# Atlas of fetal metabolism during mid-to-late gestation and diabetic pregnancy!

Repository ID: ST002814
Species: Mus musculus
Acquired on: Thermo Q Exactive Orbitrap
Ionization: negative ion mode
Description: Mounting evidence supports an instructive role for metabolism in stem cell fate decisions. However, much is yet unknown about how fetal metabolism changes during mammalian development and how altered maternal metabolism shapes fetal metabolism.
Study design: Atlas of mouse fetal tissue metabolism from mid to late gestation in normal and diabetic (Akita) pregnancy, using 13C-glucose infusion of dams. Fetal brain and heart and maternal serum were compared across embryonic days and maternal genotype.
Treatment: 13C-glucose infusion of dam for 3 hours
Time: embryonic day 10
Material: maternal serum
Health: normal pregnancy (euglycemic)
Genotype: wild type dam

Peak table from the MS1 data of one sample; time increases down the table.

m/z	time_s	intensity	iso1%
229.0921	515	2.4e4	-
220.1455	515	2.3e4	-
127.0021	515	2.2e4	-
94.9821	515	1.7e4	-
156.1013	515	1.6e4	-
353.1475	518	3.1e5	-
168.9891	518	2.2e5	-
135.0282	518	1.7e5	-
185.0747	518	1.3e5	-
343.0442	518	9.2e4	-
253.0488	518	6.0e4	-
260.9916	518	5.6e4	-
328.9797	518	4.9e4	-
251.0025	518	4.5e4	-
143.0696	518	3.2e4	-
182.9284	518	3.2e4	-
167.0641	518	2.9e4	-
161.0075	518	2.7e4	-
213.0003	518	2.5e4	-
286.0239	518	2.4e4	-
243.0263	518	1.9e4	-
430.9703	518	1.8e4	-
357.1024	518	1.5e4	-
172.9563	522	1.1e5	-
467.9556	522	5.8e4	-
431.0201	522	5.4e4	-
122.9658	522	5.2e4	-
198.9527	522	5.1e4	-
352.0505	522	5.0e4	-
352.1443	522	4.4e4	-
116.9579	522	4.4e4	-
184.9664	522	4.3e4	-
757.9994	522	4.2e4	-
391.0027	522	3.3e4	-
94.9545	522	2.9e4	-
307.1499	522	2.7e4	-
540.1155	522	2.7e4	-
366.9844	522	2.7e4	-
681.0454	522	2.4e4	-
375.1290	522	2.4e4	-
335.1370	522	2.3e4	-
336.8971	522	2.1e4	-
250.0356	522	2.1e4	-
351.0107	525	2.8e5	19
335.0332	525	2.6e5	-
100.9840	525	2.5e5	-
398.1284	525	2.3e5	16
116.0336	525	1.5e5	-
310.9986	525	1.1e5	-
229.0452	525	6.7e4	-
399.0219	525	4.9e4	-
234.0605	525	4.6e4	-
375.0251	525	4.3e4	-
189.0390	525	3.9e4	-
337.0308	525	3.3e4	-
259.0117	525	3.0e4	-
430.9858	525	2.9e4	-
721.0649	525	2.8e4	-
258.9198	525	2.6e4	-
294.0074	525	2.4e4	-
238.1071	525	2.2e4	-
206.0452	525	2.0e4	-
667.2062	525	1.9e4	-
131.0697	525	1.8e4	-
167.9956	525	1.7e4	-
643.0875	528	1.5e5	38
627.1099	528	1.2e5	-
665.0699	528	8.4e4	37
454.0698	528	7.7e4	-
239.0330	528	6.6e4	-
649.0916	528	5.1e4	52
742.0224	528	3.7e4	-
293.0090	528	3.5e4	-
314.8943	528	2.9e4	-
687.0508	528	2.8e4	-
205.0338	528	2.5e4	-
102.0261	532	2.9e5	-
347.0380	532	2.2e5	-
148.0226	532	1.7e5	-
103.0295	532	1.0e5	-
335.0462	532	7.5e4	-
167.0560	532	5.1e4	-
182.9456	532	3.1e4	-
104.0329	532	2.8e4	-
184.9528	532	2.4e4	-
199.0540	532	2.4e4	-
158.0807	532	1.7e4	-
193.0338	535	3.1e5	21
449.0248	535	1.5e5	-
433.0083	535	1.2e5	-
237.9874	535	7.6e4	-
274.1398	535	6.6e4	-
130.9970	535	4.3e4	-
196.0439	535	4.2e4	-
210.0063	535	4.0e4	-
145.0302	535	3.9e4	-
291.0478	535	2.9e4	-
164.9534	535	2.0e4	-
182.9759	535	1.9e4	-
254.9120	538	3.4e5	-
96.9568	538	2.6e5	-
174.9453	538	2.1e5	-
403.0740	538	1.9e5	-
216.9269	538	1.8e5	-
307.0059	538	1.6e5	-
359.0480	538	1.4e5	-
288.9956	538	1.3e5	-
182.9356	538	1.1e5	-
221.0587	538	1.0e5	-
622.9581	538	7.5e4	-
525.9395	538	6.8e4	-
194.9953	538	6.4e4	-
236.9014	538	6.4e4	-
388.9736	538	4.4e4	-
534.8020	538	3.8e4	-
454.8365	538	3.0e4	-
117.0540	538	2.3e4	-
103.0020	542	5.4e5	-
412.8803	542	3.8e5	-
334.8780	542	3.3e5	-
96.9937	542	3.2e5	-
96.9777	542	2.8e5	-
314.9039	542	2.6e5	-
414.8439	542	2.3e5	-
294.9262	542	2.3e5	-
96.9713	542	2.1e5	-
510.9915	542	2.1e5	-
412.8674	542	2.0e5	-
510.8572	542	1.2e5	-
586.8513	542	1.2e5	-
195.0184	542	1.2e5	-
308.0562	542	1.1e5	-
487.0347	542	9.9e4	-
432.8543	542	8.6e4	-
608.8333	542	7.0e4	-
392.9026	542	7.0e4	-
196.8932	542	5.5e4	-
352.8886	542	5.5e4	-
96.9627	542	5.5e4	-
624.7984	542	5.2e4	-
167.0003	542	4.9e4	-
176.9084	542	4.1e4	-
585.0110	542	4.1e4	-
504.0088	542	3.7e4	-
601.9851	542	3.7e4	-
184.9327	542	3.5e4	-
428.8541	542	3.2e4	-
333.0577	542	3.0e4	-
512.9716	542	2.8e4	-
166.5225	542	2.4e4	-
458.8508	542	2.3e4	-
330.8778	542	2.2e4	-
135.9434	542	2.1e4	-
136.0222	545	4.3e5	-
610.7966	545	4.2e5	-
427.0050	545	4.1e5	10
220.8823	545	3.9e5	-
488.8747	545	3.7e5	-
122.9052	545	3.2e5	-
196.9492	545	2.7e5	-
238.8930	545	2.5e5	-
318.8589	545	2.5e5	-
510.8419	545	2.4e5	16
158.9236	545	1.3e5	-
336.8693	545	1.2e5	-
118.9499	545	1.2e5	-
416.8355	545	1.1e5	-
258.9904	545	7.0e4	-
341.0858	545	6.7e4	-
136.9604	545	6.6e4	-
178.9386	545	6.0e4	-
277.0318	545	4.8e4	-
398.8843	545	4.6e4	-
180.9505	545	4.1e4	-
804.7746	545	3.8e4	-
356.9988	545	3.4e4	-
93.0329	545	3.3e4	-
171.1011	545	3.2e4	-
406.0321	545	2.8e4	-
454.9750	545	2.7e4	-
224.0816	545	2.7e4	-
552.7998	545	2.6e4	-
444.9782	545	2.3e4	-
414.8655	545	2.3e4	-
367.0244	545	2.3e4	-
250.1437	545	2.1e4	-
269.2475	545	2.0e4	-
96.9787	548	3.3e5	-
96.9576	548	3.0e5	-
190.0044	548	1.1e5	-
163.0289	548	1.1e5	-
96.9637	548	8.6e4	-
182.9954	548	7.6e4	-
190.1048	548	6.7e4	-
358.9823	548	5.8e4	-
105.0176	548	4.9e4	-
802.9336	548	4.0e4	-
78.9649	548	3.2e4	-
425.0433	548	2.5e4	-
185.0802	548	2.2e4	-
525.9848	548	2.1e4	-
245.9540	548	1.7e4	-
509.0037	551	3.7e5	23
172.0235	551	3.7e5	-
133.0283	551	3.6e5	-
132.9713	551	3.3e5	-
606.9805	551	3.0e5	21
132.9947	551	2.8e5	-
230.9897	551	2.8e5	20
261.0062	551	2.7e5	10
96.9422	551	2.3e5	-
212.0035	551	2.1e5	-
146.0441	551	1.7e5	-
96.9924	551	1.7e5	-
704.9573	551	1.6e5	26
133.0168	551	1.5e5	-
230.9955	551	1.4e5	-
163.0232	551	1.4e5	12
603.9625	551	1.2e5	-
182.8954	551	9.5e4	-
102.0544	551	9.0e4	-
182.9711	551	8.7e4	-
183.0261	551	6.7e4	-
133.9744	551	6.5e4	-
720.9348	551	6.5e4	-
329.9676	551	5.7e4	-
191.0311	551	4.9e4	-
239.0584	551	4.0e4	-
184.9865	551	3.8e4	-
182.9734	551	3.5e4	-
96.0075	551	2.9e4	-
279.2318	551	2.4e4	-
97.2650	551	1.7e4	-
327.0667	554	2.6e5	-
259.0212	554	1.7e5	-
71.0123	554	1.6e5	-
426.0203	554	1.5e5	-
190.0640	554	1.1e5	-
118.0120	554	7.5e4	-
432.9747	554	6.6e4	-
265.0411	554	3.9e4	-
184.8933	554	3.3e4	-
249.1483	554	2.5e4	-
137.0250	554	2.3e4	-
182.8979	557	9.7e4	-
182.9373	557	8.3e4	-
88.0375	561	4.7e5	-
166.0063	564	2.9e5	-
87.0294	566	2.7e5	-
98.0230	569	5.4e5	-
123.0509	569	5.0e5	-
145.5568	569	4.6e5	-
84.0075	569	4.2e5	-
640.0888	569	3.5e5	-
189.0863	569	3.1e5	-
123.0315	569	2.7e5	-
101.5482	572	5.2e5	-
249.0712	572	5.1e5	-
347.9996	572	4.8e5	-
144.0287	572	4.3e5	-
202.0943	572	3.7e5	-
145.7939	572	3.5e5	-
174.0391	572	2.9e5	-
171.0758	575	5.4e5	-
145.4909	575	5.3e5	-
145.5184	575	4.7e5	-
243.5061	575	4.2e5	-
477.0742	578	3.6e5	-
123.0584	578	3.5e5	-
173.4952	581	4.0e5	-
636.0826	581	3.4e5	-
115.0258	581	3.2e5	-
145.0617	583	3.5e5	-
230.9954	583	3.4e5	-
222.9851	586	2.5e5	-
157.1217	586	1.8e5	-
133.0504	592	2.5e5	-
209.0287	595	4.4e5	-
315.0485	595	2.4e5	-
165.0388	595	1.9e5	-
168.9795	595	1.3e5	-
182.9907	595	1.0e5	-
235.1691	595	8.3e4	-
391.0632	598	1.2e5	-
112.9593	598	5.6e4	-
605.1547	602	5.0e5	-
431.0146	602	2.2e5	-
133.0126	602	1.8e5	15
280.2633	602	1.6e5	-
227.2002	602	1.2e5	-
76.9684	602	9.2e4	-
131.0333	602	3.7e4	-
281.2475	602	3.2e4	-
119.0333	602	2.6e4	-
105.0176	602	2.3e4	-
351.0555	605	1.7e5	-
449.0247	605	1.7e5	-
703.1272	605	1.5e5	-
78.9574	605	1.4e5	-
459.0634	605	1.4e5	-
95.9785	605	8.4e4	-
182.8989	605	7.5e4	-
204.9975	605	5.9e4	-
170.9953	605	5.5e4	-
210.9707	605	5.4e4	-
335.0461	605	5.2e4	-
661.0938	605	5.0e4	-
351.0111	605	3.8e4	-
112.9839	605	3.2e4	-
184.8947	605	2.4e4	-
98.9722	605	1.6e4	-
151.0383	605	1.4e4	-
411.0301	608	2.7e5	-
467.0257	608	7.0e4	-
103.9973	608	6.1e4	-
719.0918	608	6.0e4	-
97.2629	608	4.1e4	-
171.0648	608	3.3e4	-
257.9906	608	3.3e4	-
91.0295	608	3.3e4	-
157.0854	608	3.2e4	-
200.9849	608	3.0e4	-
505.9855	608	2.9e4	-
182.9770	608	2.8e4	-
261.0010	608	2.7e4	-
186.9635	608	2.7e4	-
114.9563	608	2.2e4	-
111.0183	608	2.0e4	-
122.0230	608	1.8e4	-
130.0403	608	1.2e4	-
305.0674	611	2.6e5	30
96.9551	611	1.5e5	-
166.9735	611	1.0e5	-
389.0227	611	9.3e4	-
389.1361	611	7.8e4	-
389.2532	611	7.5e4	-
252.9135	611	7.2e4	-
115.0384	611	5.7e4	-
175.0230	611	5.7e4	-
282.9516	611	5.3e4	-
392.1295	611	3.4e4	-
306.9964	611	2.4e4	-
302.9651	611	2.1e4	-
144.0649	611	1.9e4	-
169.9836	611	1.8e4	-
236.1723	611	1.5e4	-
118.9025	611	1.5e4	-
138.9690	615	3.1e5	-
365.1183	615	3.1e5	14
194.9347	615	2.5e5	-
264.9413	615	2.4e5	10
508.9969	615	2.2e5	-
709.1093	615	1.6e5	-
183.0278	615	1.0e5	-
426.9944	615	9.0e4	-
525.9293	615	7.2e4	-
79.9552	615	6.1e4	-
171.1375	615	5.6e4	-
267.9513	615	5.2e4	-
411.0179	615	3.6e4	-
145.1215	615	3.2e4	-
185.0259	615	3.2e4	-
171.1012	615	3.2e4	-
176.9250	615	2.9e4	-
368.0074	615	2.7e4	-
175.9355	615	2.1e4	-
140.9648	615	1.9e4	-
644.9172	615	1.7e4	-
156.1013	615	1.7e4	-
183.1011	615	1.5e4	-
195.9253	618	4.9e5	-
174.9358	618	3.9e5	-
369.0037	618	2.6e5	14
96.9835	618	2.3e5	-
176.9153	618	1.8e5	-
97.9578	618	1.8e5	-
254.8930	618	1.6e5	-
254.9025	618	1.1e5	-
182.9873	618	1.0e5	-
183.9975	618	9.9e4	-
561.0518	618	7.9e4	-
463.0852	618	7.4e4	-
503.9803	618	5.8e4	-
131.0239	618	5.6e4	-
606.9647	618	5.5e4	-
482.9588	618	4.7e4	-
198.9259	618	4.4e4	-
281.2665	618	4.2e4	-
623.8984	618	3.8e4	-
284.2662	618	3.6e4	-
524.9619	618	3.3e4	54
186.1120	618	2.8e4	-
726.9150	618	2.7e4	-
217.9073	618	2.4e4	-
441.9595	618	2.2e4	-
228.2035	618	2.0e4	-
178.9110	618	1.9e4	-
488.9518	618	1.8e4	-
445.9663	618	1.3e4	-
121.0391	618	1.3e4	-
